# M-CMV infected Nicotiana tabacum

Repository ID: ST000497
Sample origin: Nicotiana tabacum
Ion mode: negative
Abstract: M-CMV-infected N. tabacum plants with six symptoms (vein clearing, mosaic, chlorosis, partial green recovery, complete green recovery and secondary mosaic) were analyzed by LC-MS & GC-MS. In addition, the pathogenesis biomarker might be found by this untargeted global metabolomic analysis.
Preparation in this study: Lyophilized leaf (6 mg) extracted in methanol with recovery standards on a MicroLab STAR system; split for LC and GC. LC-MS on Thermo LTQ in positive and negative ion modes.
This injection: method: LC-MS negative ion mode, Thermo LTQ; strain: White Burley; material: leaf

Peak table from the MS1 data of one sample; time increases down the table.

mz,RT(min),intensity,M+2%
376.3,4.41,1.1e3,-
725.4,4.41,9.5e2,-
371.1,4.41,8.7e2,-
424.6,4.41,6.3e2,-
842.5,4.41,5.5e2,-
825.3,4.42,3.5e3,25
401.2,4.42,2.8e3,-
847.4,4.42,2.4e3,23
425.3,4.42,1.3e3,-
458.4,4.42,9.0e2,-
870.3,4.42,7.6e2,-
411.3,4.42,7.5e2,-
863.3,4.42,7.3e2,-
434.3,4.42,6.6e2,-
642.7,4.42,5.6e2,-
533.3,4.42,5.4e2,-
577.3,4.42,5.1e2,-
714.8,4.43,1.2e3,-
591.2,4.43,5.6e2,-
563.4,4.43,5.3e2,-
715.2,4.44,1.8e3,-
390.2,4.44,1.6e3,-
465.4,4.44,1.3e3,-
356.9,4.44,1.3e3,-
391.2,4.44,8.6e2,-
645.3,4.44,5.7e2,-
539.5,4.44,5.7e2,-
362.3,4.45,3.9e3,-
569.0,4.45,2.7e3,-
476.2,4.45,2.7e3,-
317.3,4.45,2.2e3,-
335.2,4.45,1.9e3,-
508.1,4.45,1.7e3,-
510.1,4.45,1.2e3,-
473.5,4.45,1.1e3,-
419.2,4.45,7.9e2,-
389.2,4.45,7.7e2,-
471.4,4.45,6.6e2,-
683.6,4.45,5.1e2,-
353.3,4.45,4.3e3,-
531.3,4.45,2.1e3,-
212.2,4.45,8.2e2,-
446.6,4.45,6.7e2,-
723.4,4.45,6.0e2,-
556.4,4.45,5.6e2,-
684.3,4.45,5.3e2,-
386.7,4.45,5.2e2,-
696.6,4.46,5.4e2,-
656.8,4.46,5.3e2,-
395.3,4.47,1.9e3,-
337.3,4.47,1.8e3,-
478.2,4.47,1.6e3,-
447.3,4.47,1.3e3,-
480.1,4.47,8.8e2,-
370.5,4.47,7.3e2,-
305.3,4.47,7.2e2,-
441.0,4.47,6.8e2,-
722.4,4.47,6.2e2,-
495.3,4.47,5.7e2,-
450.4,4.47,5.7e2,-
518.5,4.47,5.3e2,-
493.3,4.48,1.3e3,-
248.1,4.48,9.2e2,-
286.4,4.48,6.3e2,-
307.2,4.49,2.0e3,-
573.3,4.49,1.8e3,-
312.6,4.49,1.3e3,-
314.7,4.49,1.1e3,-
498.8,4.49,9.3e2,-
287.1,4.49,8.0e2,-
404.2,4.49,7.5e2,-
497.2,4.49,5.7e2,-
275.1,4.49,5.6e2,-
498.5,4.50,8.8e2,-
455.3,4.50,6.9e2,-
411.0,4.50,6.7e2,-
421.1,4.50,6.4e2,-
294.2,4.50,6.2e2,-
310.3,4.50,5.8e2,-
266.4,4.50,5.8e2,-
571.3,4.50,5.7e2,-
589.2,4.50,5.3e2,-
465.2,4.50,1.6e3,30
469.3,4.50,1.1e3,-
481.2,4.50,7.3e2,-
506.7,4.50,6.4e2,-
128.1,4.51,1.2e3,-
252.1,4.51,1.1e3,-
278.6,4.51,8.5e2,-
292.3,4.51,5.1e2,-
409.2,4.52,2.0e3,26
642.9,4.52,8.2e2,-
491.3,4.52,6.0e2,-
489.8,4.52,6.0e2,-
658.4,4.52,5.6e2,-
845.7,4.52,5.3e2,-
474.1,4.53,3.6e3,-
475.2,4.53,1.9e3,-
228.4,4.53,1.5e3,-
476.2,4.53,1.2e3,-
537.0,4.53,9.0e2,-
621.3,4.53,6.8e2,-
623.3,4.53,6.7e2,-
378.9,4.53,6.2e2,-
449.3,4.53,5.8e2,-
496.5,4.53,5.8e2,-
661.4,4.53,5.3e2,-
748.6,4.53,5.1e2,-
807.5,4.53,5.1e2,-
319.3,4.54,3.3e3,-
321.3,4.54,3.1e3,-
473.2,4.54,1.9e3,-
403.1,4.54,1.1e3,-
405.2,4.54,7.7e2,-
520.5,4.54,7.5e2,-
460.3,4.54,6.1e2,-
406.3,4.54,6.1e2,-
308.3,4.54,5.6e2,-
534.7,4.54,5.5e2,-
536.5,4.54,5.4e2,-
552.4,4.54,5.3e2,-
519.4,4.54,1.1e3,-
263.2,4.54,8.8e2,-
176.2,4.54,7.5e2,-
508.2,4.54,6.7e2,-
412.0,4.54,5.2e2,-
712.5,4.54,5.1e2,-
323.3,4.55,2.8e3,-
472.4,4.55,1.0e3,-
488.7,4.55,6.6e2,-
194.1,4.55,6.2e2,-
662.4,4.55,5.7e2,-
433.0,4.56,2.0e3,-
100.1,4.56,2.0e3,-
525.1,4.56,9.6e2,-
524.1,4.56,9.1e2,-
338.5,4.56,6.8e2,-
352.3,4.56,6.5e2,-
772.4,4.56,6.5e2,-
561.3,4.56,6.2e2,-
560.6,4.56,5.7e2,-
659.4,4.56,5.5e2,-
639.4,4.56,5.5e2,-
370.9,4.57,1.1e3,-
352.7,4.57,8.6e2,-
500.4,4.57,7.9e2,-
462.4,4.57,6.7e2,-
571.2,4.57,6.4e2,-
418.3,4.57,6.1e2,-
545.5,4.57,5.1e2,-
440.1,4.58,1.9e3,-
335.3,4.58,8.9e2,-
442.1,4.58,7.9e2,-
286.9,4.58,7.8e2,-
443.2,4.58,6.0e2,-
429.2,4.58,6.0e2,-
362.4,4.58,5.4e2,-
416.3,4.58,5.2e2,-
385.2,4.59,1.4e3,-
441.0,4.59,8.5e2,-
499.3,4.59,7.9e2,-
267.1,4.59,6.6e2,-
553.3,4.59,5.8e2,-
448.9,4.59,5.3e2,-
228.4,4.59,2.2e3,-
341.2,4.59,1.9e3,-
307.3,4.59,1.5e3,-
484.9,4.59,7.3e2,-
692.2,4.59,6.4e2,-
378.5,4.59,6.1e2,-
661.3,4.59,5.7e2,-
402.0,4.59,5.0e2,-
619.5,4.59,5.0e2,-
315.0,4.60,1.2e3,-
600.6,4.60,5.6e2,-
482.3,4.60,5.5e2,-
292.2,4.60,5.2e2,-
539.5,4.61,1.3e3,-
448.4,4.61,6.5e2,-
629.1,4.61,5.7e2,-
461.2,4.61,5.6e2,-
526.2,4.61,5.1e2,-
676.1,4.61,5.1e2,-
436.8,4.61,5.1e2,-
583.1,4.62,2.4e3,-
395.2,4.62,1.0e3,-
431.3,4.62,9.7e2,-
578.6,4.63,1.4e3,-
356.6,4.63,1.2e3,-
585.3,4.63,8.6e2,-
625.6,4.63,5.8e2,-
411.2,4.63,5.2e2,-
289.0,4.64,1.1e3,-
642.6,4.64,8.2e2,-
259.0,4.64,6.8e2,-
355.2,4.64,6.8e2,-
268.2,4.64,6.4e2,-
572.3,4.64,5.2e2,-
705.0,4.64,7.9e2,-
478.4,4.64,5.7e2,-
